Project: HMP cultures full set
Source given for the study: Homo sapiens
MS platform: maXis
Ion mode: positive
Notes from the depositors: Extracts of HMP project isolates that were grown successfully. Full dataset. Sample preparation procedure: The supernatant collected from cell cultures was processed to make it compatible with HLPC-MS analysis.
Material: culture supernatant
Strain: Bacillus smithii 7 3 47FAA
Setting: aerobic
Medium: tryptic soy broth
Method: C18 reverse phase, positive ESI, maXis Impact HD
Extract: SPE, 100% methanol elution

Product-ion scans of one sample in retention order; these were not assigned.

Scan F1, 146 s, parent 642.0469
MAJOR (over 25%) | 226.012, 472.020
MODERATE (5 to 25%) | 115.026, 198.028, 229.011, 244.998, 354.995, 357.010, 473.023, 525.022, 642.047
MINOR (up to 5%) | 86.048, 118.024, 143.046, 183.023, 212.001, 230.002, 240.968, 257.986, 396.041, 455.004, 474.027

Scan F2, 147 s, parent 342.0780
MAJOR (over 25%) | 229.045
MODERATE (5 to 25%) | 86.048, 183.060, 211.043, 230.047, 342.078

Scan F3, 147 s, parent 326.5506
MAJOR (over 25%) | 86.048, 185.074, 244.012
MODERATE (5 to 25%) | 83.996, 129.983, 147.002, 169.050, 197.032, 213.057, 226.994, 245.015, 310.066
MINOR (up to 5%) | 186.077, 191.054, 211.042

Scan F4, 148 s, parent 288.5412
MAJOR (over 25%) | 86.048, 110.013, 116.009, 178.046, 223.048, 251.030
MODERATE (5 to 25%) | 111.015, 161.028, 252.033
MINOR (up to 5%) | 83.013, 117.012, 137.996, 179.049, 206.028, 224.050

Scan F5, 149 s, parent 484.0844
MAJOR (over 25%) | 215.035, 272.030, 484.084
MODERATE (5 to 25%) | 86.047, 127.021, 136.005, 155.004, 185.074, 213.057, 216.037, 233.016, 273.032, 385.063
MINOR (up to 5%) | 116.010, 211.042, 254.029, 270.052, 279.002, 374.031, 466.080

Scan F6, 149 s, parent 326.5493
MAJOR (over 25%) | 86.048, 147.001, 185.074, 244.011
MODERATE (5 to 25%) | 83.996, 110.013, 116.009, 128.040, 129.982, 169.050, 191.054, 197.032, 211.040, 213.055, 217.013, 226.993, 245.012, 310.064
MINOR (up to 5%) | 143.045, 183.060, 186.078, 198.032

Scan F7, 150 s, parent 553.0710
MAJOR (over 25%) | 229.044, 553.071
MODERATE (5 to 25%) | 166.998, 183.058, 184.016, 194.981, 211.041, 211.999, 239.022, 308.997, 325.031, 326.021, 343.032, 440.040
MINOR (up to 5%) | 86.048, 125.006, 230.001, 230.047, 244.994, 267.005, 441.045, 536.053

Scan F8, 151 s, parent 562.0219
MAJOR (over 25%) | 229.043
MODERATE (5 to 25%) | 103.996, 130.018, 175.020, 185.000, 203.002, 230.045, 315.981, 360.022
MINOR (up to 5%) | 244.009, 286.038, 361.027, 562.023

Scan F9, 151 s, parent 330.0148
MAJOR (over 25%) | 120.017, 143.044, 147.986, 171.027, 217.028, 244.995, 268.034
MODERATE (5 to 25%) | 83.995, 86.047, 101.999, 116.008, 128.040, 129.982, 141.031, 169.012, 194.030, 218.027, 226.993, 245.999, 269.038, 273.027, 316.015

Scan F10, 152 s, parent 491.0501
MAJOR (over 25%) | 229.042
MODERATE (5 to 25%) | 136.005, 230.045, 235.029, 263.011
MINOR (up to 5%) | 120.017, 245.008, 344.015

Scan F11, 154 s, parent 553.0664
MAJOR (over 25%) | 229.041, 326.048
MODERATE (5 to 25%) | 200.039, 228.021, 327.051
MINOR (up to 5%) | 86.047, 141.028, 155.038, 230.043, 325.029

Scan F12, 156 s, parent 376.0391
MAJOR (over 25%) | 120.016, 229.040, 376.038
MODERATE (5 to 25%) | 217.024, 230.043, 245.006
MINOR (up to 5%) | 86.046, 183.055

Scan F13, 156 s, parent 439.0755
MAJOR (over 25%) | 86.046, 116.007, 183.055, 211.037, 229.040, 324.068, 326.047, 439.075
MODERATE (5 to 25%) | 98.005, 212.040, 213.052, 325.070, 327.049
MINOR (up to 5%) | 125.987, 184.059, 230.042, 296.087

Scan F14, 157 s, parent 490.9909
MAJOR (over 25%) | 103.995, 116.006, 120.016, 201.003, 228.986, 229.039, 245.006, 263.008, 360.013, 375.983, 490.990
MODERATE (5 to 25%) | 121.019, 136.003, 181.004, 217.024, 218.024, 264.009, 328.005, 376.984
MINOR (up to 5%) | 86.046, 357.982, 361.017

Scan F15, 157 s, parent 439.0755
MAJOR (over 25%) | 86.046, 116.007, 183.055, 211.037, 229.041, 324.067, 326.046, 439.076
MODERATE (5 to 25%) | 98.006, 120.015, 125.987, 185.070, 212.040, 213.053, 325.074, 327.050, 342.072
MINOR (up to 5%) | 87.049, 197.029, 230.039, 310.058, 328.056

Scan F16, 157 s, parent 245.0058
MAJOR (over 25%) | 120.017, 153.994, 245.006
MODERATE (5 to 25%) | 98.005, 121.015, 152.984, 154.995, 172.022, 217.023
MINOR (up to 5%) | 84.989, 90.997, 102.999, 109.011, 126.010, 130.981, 130.996, 138.977, 163.007, 198.951, 200.006, 227.000, 243.002

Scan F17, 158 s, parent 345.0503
MAJOR (over 25%) | 86.046, 110.010, 116.007, 178.042, 223.043, 229.039, 251.024
MODERATE (5 to 25%) | 137.993, 165.975, 183.055, 211.037, 217.039, 230.041, 234.007, 252.027
MINOR (up to 5%) | 111.012, 117.008, 179.045, 206.024, 224.046, 233.021, 261.004

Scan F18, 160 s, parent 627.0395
MAJOR (over 25%) | 229.038, 383.038, 627.039
MODERATE (5 to 25%) | 120.014, 127.017, 155.000, 183.054, 217.023, 245.004, 286.032, 360.013, 384.040, 399.004, 530.035
MINOR (up to 5%) | 230.041, 244.007

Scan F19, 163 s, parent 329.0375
MAJOR (over 25%) | 120.015, 171.060, 184.043, 199.043, 263.005, 298.061
MODERATE (5 to 25%) | 98.003, 100.017, 116.006, 121.018, 166.000, 167.033, 169.045, 171.000, 172.065, 197.026, 198.038, 199.006, 200.043, 296.046, 299.065, 324.029

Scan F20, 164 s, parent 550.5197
MAJOR (over 25%) | 136.003, 229.997
MODERATE (5 to 25%) | 127.017, 132.989, 155.000, 183.054, 212.979, 217.023, 230.998, 235.026, 245.004, 263.007, 337.055, 365.037
MINOR (up to 5%) | 116.007, 120.014, 240.048, 252.007, 366.039, 399.004

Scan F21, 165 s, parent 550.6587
MAJOR (over 25%) | 136.037, 230.055
MODERATE (5 to 25%) | 86.068, 116.035, 120.046, 127.049, 155.038, 183.101, 211.089, 213.032, 215.085, 217.078, 229.097, 231.039, 235.084, 245.066, 263.072, 326.127, 337.140, 360.103, 365.130, 366.131

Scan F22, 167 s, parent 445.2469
MAJOR (over 25%) | 136.071, 217.132, 229.154, 235.143, 383.232, 399.204
MODERATE (5 to 25%) | 86.088, 119.044, 120.075, 127.081, 137.075, 155.078, 230.156, 236.146, 245.128, 263.138, 286.176, 384.235, 400.209
MINOR (up to 5%) | 116.064, 183.147, 360.193

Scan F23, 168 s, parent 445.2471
MAJOR (over 25%) | 136.071, 229.153, 235.143, 383.231, 399.204
MODERATE (5 to 25%) | 86.089, 119.043, 120.075, 127.081, 137.074, 155.078, 217.132, 218.136, 230.156, 236.146, 245.128, 263.140, 286.176, 384.233, 400.206
MINOR (up to 5%) | 246.131, 360.195

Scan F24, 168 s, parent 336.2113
MAJOR (over 25%) | 86.089, 120.075, 132.096, 171.145
MODERATE (5 to 25%) | 98.053, 121.079, 126.049, 167.114, 183.128, 195.111, 199.141, 217.133, 245.129, 279.172, 294.183, 296.197, 314.189
MINOR (up to 5%) | 169.128, 172.151, 182.116, 197.128

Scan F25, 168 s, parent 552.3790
MAJOR (over 25%) | 211.143, 229.153, 324.229, 552.380
MODERATE (5 to 25%) | 86.089, 183.146, 230.113, 230.156, 325.232, 326.210, 342.241, 439.295
MINOR (up to 5%) | 98.054, 136.069, 184.148, 212.145

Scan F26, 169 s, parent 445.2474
MAJOR (over 25%) | 136.071, 217.133, 229.154, 235.144, 383.231, 399.206
MODERATE (5 to 25%) | 86.088, 120.076, 127.083, 137.074, 155.078, 230.157, 236.145, 245.129, 263.139, 286.177, 384.234, 400.207
MINOR (up to 5%) | 119.043, 183.146, 246.131, 360.193

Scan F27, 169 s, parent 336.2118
MAJOR (over 25%) | 86.089, 120.075, 132.097, 171.147, 183.128
MODERATE (5 to 25%) | 98.053, 121.079, 126.050, 167.114, 195.110, 199.142, 217.131, 245.128, 279.172, 294.180, 296.197, 314.185
MINOR (up to 5%) | 172.150, 197.128

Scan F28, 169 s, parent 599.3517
MAJOR (over 25%) | 263.139, 360.194
MODERATE (5 to 25%) | 86.088, 116.065, 120.075, 160.048, 169.130, 197.126, 212.102, 217.132, 229.154, 245.131, 264.140, 273.135, 296.199, 340.133, 361.196, 395.264
MINOR (up to 5%) | 136.072, 215.139, 230.113, 329.181

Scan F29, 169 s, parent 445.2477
MAJOR (over 25%) | 136.071, 217.133, 229.154, 235.143, 383.230, 399.205
MODERATE (5 to 25%) | 86.089, 116.066, 120.074, 127.082, 155.077, 230.157, 236.144, 245.129, 263.140, 286.176, 384.234, 400.210
MINOR (up to 5%) | 119.045, 137.073, 360.191, 371.207

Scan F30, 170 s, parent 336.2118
MAJOR (over 25%) | 86.089, 120.076, 171.146
MODERATE (5 to 25%) | 98.052, 126.048, 132.098, 167.113, 182.114, 183.127, 195.112, 197.128, 199.142, 217.132, 296.199, 314.181
MINOR (up to 5%) | 87.094, 121.074, 172.152, 196.123, 213.159, 279.174, 297.202

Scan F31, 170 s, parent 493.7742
MAJOR (over 25%) | 116.065, 136.070, 235.143
MODERATE (5 to 25%) | 86.088, 117.067, 120.075, 127.081, 155.077, 183.147, 217.133, 229.155, 236.145, 245.127, 263.138, 337.226, 365.222, 366.217, 399.205, 480.284
MINOR (up to 5%) | 171.144, 199.143, 338.234

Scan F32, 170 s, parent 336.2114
MAJOR (over 25%) | 86.089, 120.075, 171.146
MODERATE (5 to 25%) | 98.054, 116.066, 121.082, 126.048, 132.097, 133.103, 167.113, 179.114, 182.113, 183.129, 195.105, 199.141, 213.119, 213.157, 217.132, 263.140, 296.193, 314.189, 315.198

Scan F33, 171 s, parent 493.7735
MAJOR (over 25%) | 116.065, 136.071, 155.077
MODERATE (5 to 25%) | 86.090, 118.080, 120.076, 156.079, 183.148, 217.131, 229.094, 229.154, 235.143, 245.126, 263.141, 337.229, 360.194, 365.224, 366.220, 399.205, 400.212, 480.286, 491.301

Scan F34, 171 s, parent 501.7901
MAJOR (over 25%) | 86.089, 136.071, 155.078, 185.163, 213.158, 217.132, 229.154, 245.127, 383.231, 399.206
MODERATE (5 to 25%) | 116.066, 120.075, 127.082, 137.073, 183.147, 186.165, 230.156, 261.124, 286.176, 376.225, 384.234, 408.196

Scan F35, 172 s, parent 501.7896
MAJOR (over 25%) | 86.089, 136.071, 185.162, 213.158, 229.154, 383.231
MODERATE (5 to 25%) | 91.047, 120.075, 127.081, 155.078, 183.147, 217.133, 230.157, 245.127, 261.122, 286.176, 376.224, 384.235, 399.206, 400.207, 408.190, 473.274

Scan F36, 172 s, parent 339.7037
MAJOR (over 25%) | 116.065, 212.117
MODERATE (5 to 25%) | 86.089, 183.088, 185.105, 195.090, 213.118, 223.087, 325.205
MINOR (up to 5%) | 120.049, 167.073, 168.079, 169.069, 280.178

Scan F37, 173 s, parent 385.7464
MAJOR (over 25%) | 86.090, 120.075, 132.097, 171.146, 184.137, 199.143, 342.183
MODERATE (5 to 25%) | 121.077, 167.115, 169.129, 195.111, 197.127, 198.132, 200.144, 217.135, 279.171, 294.182, 296.196, 298.211, 314.186, 324.190, 376.224

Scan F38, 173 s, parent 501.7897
MAJOR (over 25%) | 86.088, 120.075, 136.072, 185.163, 229.152, 360.192, 383.228
MODERATE (5 to 25%) | 116.065, 155.077, 169.132, 183.146, 197.124, 211.141, 213.156, 217.130, 230.156, 245.127, 263.138, 286.177, 296.198, 399.206, 400.209

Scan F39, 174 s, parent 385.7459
MAJOR (over 25%) | 86.089, 120.074, 132.097, 171.147, 184.074, 184.138, 199.141, 342.183
MODERATE (5 to 25%) | 126.087, 130.058, 154.082, 169.134, 183.090, 185.077, 195.111, 197.128, 198.132, 229.096, 279.175, 296.196, 298.214, 343.183

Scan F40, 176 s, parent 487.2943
MAJOR (over 25%) | 132.076, 188.142, 215.138, 273.160, 374.209, 487.295
MODERATE (5 to 25%) | 105.063, 116.064, 120.075, 130.060, 146.091, 216.139, 229.133, 245.164, 272.161, 274.161, 375.211, 441.286
MINOR (up to 5%) | 86.089, 129.066, 189.142, 230.136

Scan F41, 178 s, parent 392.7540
MAJOR (over 25%) | 86.089, 120.075, 132.077, 188.140, 189.143, 273.159, 277.155, 278.157, 390.241, 391.244
MODERATE (5 to 25%) | 91.046, 105.065, 121.077, 130.059, 133.079, 185.164, 191.146, 231.149, 245.166, 246.166, 274.161, 342.184

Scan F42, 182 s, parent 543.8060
MAJOR (over 25%) | 116.065, 120.049, 229.154, 233.139
MODERATE (5 to 25%) | 86.089, 117.071, 120.075, 121.034, 183.142, 211.140, 217.109, 218.090, 227.116, 245.104, 255.114, 263.144, 365.174, 367.203, 392.174, 420.165, 473.278, 533.258

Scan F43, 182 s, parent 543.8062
MAJOR (over 25%) | 116.065, 229.152
MODERATE (5 to 25%) | 86.089, 117.067, 120.050, 120.075, 151.122, 183.146, 233.139, 261.130, 360.198, 365.164, 367.205, 376.225, 473.278, 533.254
MINOR (up to 5%) | 211.143, 215.139, 229.099, 230.154, 263.138, 381.204

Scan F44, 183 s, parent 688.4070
MAJOR (over 25%) | 110.067, 183.146, 222.121, 229.155, 250.119, 326.210, 573.342, 688.404
MODERATE (5 to 25%) | 86.089, 116.064, 136.065, 211.142, 233.128, 263.139, 327.212, 335.205, 360.202, 361.193, 363.205, 430.191, 440.255, 574.348

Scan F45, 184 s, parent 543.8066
MAJOR (over 25%) | 116.065, 120.049, 229.154, 233.139
MODERATE (5 to 25%) | 86.089, 117.069, 151.120, 183.150, 207.114, 215.137, 217.107, 230.113, 230.155, 234.141, 245.113, 261.130, 360.193, 473.288
MINOR (up to 5%) | 217.127, 359.198, 365.167, 376.223

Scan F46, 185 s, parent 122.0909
MAJOR (over 25%) | 105.063, 122.092
MODERATE (5 to 25%) | 105.040, 106.066
MINOR (up to 5%) | 79.044

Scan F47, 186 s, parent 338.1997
MAJOR (over 25%) | 107.043, 116.067, 265.178, 320.137, 338.201
MODERATE (5 to 25%) | 79.047, 84.074, 135.041, 143.057, 209.085, 211.134, 221.132, 231.120, 249.148, 260.102, 266.186, 268.123, 274.127, 292.137, 292.189, 305.114, 321.137

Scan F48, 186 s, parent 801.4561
MAJOR (over 25%) | 263.140, 360.193
MODERATE (5 to 25%) | 86.089, 116.066, 169.130, 183.145, 195.112, 197.127, 211.144, 213.121, 229.151, 230.113, 264.139, 308.198, 326.205, 361.195, 362.202, 440.252, 473.281, 516.808, 537.307, 638.350

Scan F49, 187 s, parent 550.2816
MAJOR (over 25%) | 230.111, 359.161, 365.223
MODERATE (5 to 25%) | 86.088, 120.077, 136.068, 155.075, 164.061, 167.044, 184.108, 200.141, 213.082, 217.133, 219.142, 229.155, 263.136, 292.199, 326.207, 337.221, 446.706, 477.925, 547.229

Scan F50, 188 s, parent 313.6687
MAJOR (over 25%) | 116.064, 178.058, 206.052, 273.135, 301.130
MODERATE (5 to 25%) | 86.087, 117.067, 118.034, 160.046, 179.060, 188.045, 205.070, 232.083, 255.126, 274.139
MINOR (up to 5%) | 81.061, 183.128, 183.142, 184.147, 185.067, 187.056, 217.076

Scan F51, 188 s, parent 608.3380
MAJOR (over 25%) | 86.089, 116.063, 164.030, 164.067, 183.145, 215.135, 224.089, 229.153, 230.112, 251.097, 259.157, 287.152, 326.206, 336.196, 337.194, 360.193
MODERATE (5 to 25%) | 245.131, 263.137, 319.164, 331.195, 364.200, 606.233

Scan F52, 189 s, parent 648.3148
MAJOR (over 25%) | 295.117, 648.316
MODERATE (5 to 25%) | 86.089, 138.048, 229.152, 244.126, 251.135, 263.137, 273.136, 360.199, 438.178, 505.256, 551.263
MINOR (up to 5%) | 120.075, 206.054, 211.142, 217.132, 296.119, 313.158, 326.202, 503.249, 552.253

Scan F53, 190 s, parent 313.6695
MAJOR (over 25%) | 116.065, 178.058, 206.053, 273.134, 301.130
MODERATE (5 to 25%) | 86.089, 132.051, 160.043, 183.149, 188.043, 255.123, 274.136, 277.214, 295.228, 302.136
MINOR (up to 5%) | 117.068, 137.068, 179.060, 186.098, 207.057, 217.070, 231.085

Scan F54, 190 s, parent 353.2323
MAJOR (over 25%) | 353.232
MODERATE (5 to 25%) | 351.221
MINOR (up to 5%) | 105.061, 123.095, 125.066, 142.071, 144.079, 147.102, 174.126, 210.074, 220.165, 223.075, 244.128, 260.126, 261.222, 310.118, 313.117, 322.115, 335.201, 337.121, 338.120, 347.101

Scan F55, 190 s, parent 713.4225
MAJOR (over 25%) | 229.158, 473.280, 474.285
MODERATE (5 to 25%) | 120.072, 159.084, 167.152, 211.142, 227.173, 230.155, 244.123, 245.126, 263.141, 265.130, 274.122, 279.168, 342.181, 353.231, 360.190, 376.225, 382.163, 466.231, 540.770

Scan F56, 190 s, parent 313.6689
MAJOR (over 25%) | 86.087, 116.065, 160.048, 178.058, 206.054, 273.135, 301.133
MODERATE (5 to 25%) | 83.076, 109.094, 132.052, 173.107, 175.107, 183.145, 188.043, 200.165, 207.058, 231.086, 232.086, 274.133, 277.218, 277.247, 302.128

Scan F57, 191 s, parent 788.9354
MAJOR (over 25%) | 263.140, 283.127, 326.206, 360.188, 361.200, 460.236
MODERATE (5 to 25%) | 86.090, 140.067, 155.073, 183.142, 197.129, 213.119, 229.156, 230.111, 244.137, 264.140, 270.171, 380.188, 434.255, 496.313, 557.326, 786.337

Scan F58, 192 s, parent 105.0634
MAJOR (over 25%) | 105.063
MODERATE (5 to 25%) | 79.047, 103.048
MINOR (up to 5%) | 77.031, 78.019

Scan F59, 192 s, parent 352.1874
MAJOR (over 25%) | 179.114, 194.111, 235.107, 352.185
MODERATE (5 to 25%) | 96.071, 120.075, 121.070, 122.092, 123.050, 127.049, 162.054, 207.110, 236.110, 279.203, 307.204, 341.348
MINOR (up to 5%) | 84.036, 86.090, 124.073, 141.101, 178.045, 350.199

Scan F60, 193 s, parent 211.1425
MAJOR (over 25%) | 211.141
MODERATE (5 to 25%) | 86.090, 127.076, 149.007, 156.074, 183.144
MINOR (up to 5%) | 84.938, 86.052, 86.074, 87.091, 138.126, 154.072, 155.073, 160.894, 171.106, 179.037, 199.113

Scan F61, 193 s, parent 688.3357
MAJOR (over 25%) | 249.161, 326.208, 440.249, 541.267, 688.338
MODERATE (5 to 25%) | 86.089, 116.066, 180.103, 206.078, 221.163, 229.153, 244.127, 251.101, 263.105, 327.210, 336.194, 364.187, 402.200, 441.258, 444.209, 495.263, 542.268

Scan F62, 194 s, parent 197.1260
MAJOR (over 25%) | 197.127
MODERATE (5 to 25%) | 101.067, 107.080, 124.105, 138.021, 154.068, 169.136, 175.113, 182.093
MINOR (up to 5%) | 80.040, 111.112, 138.938, 140.995, 169.113, 174.985, 177.000

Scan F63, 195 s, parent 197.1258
MAJOR (over 25%) | 197.126
MODERATE (5 to 25%) | 98.056, 100.071, 124.104, 126.048, 149.021, 150.132, 154.068, 154.994, 155.072, 169.129, 181.074, 186.089
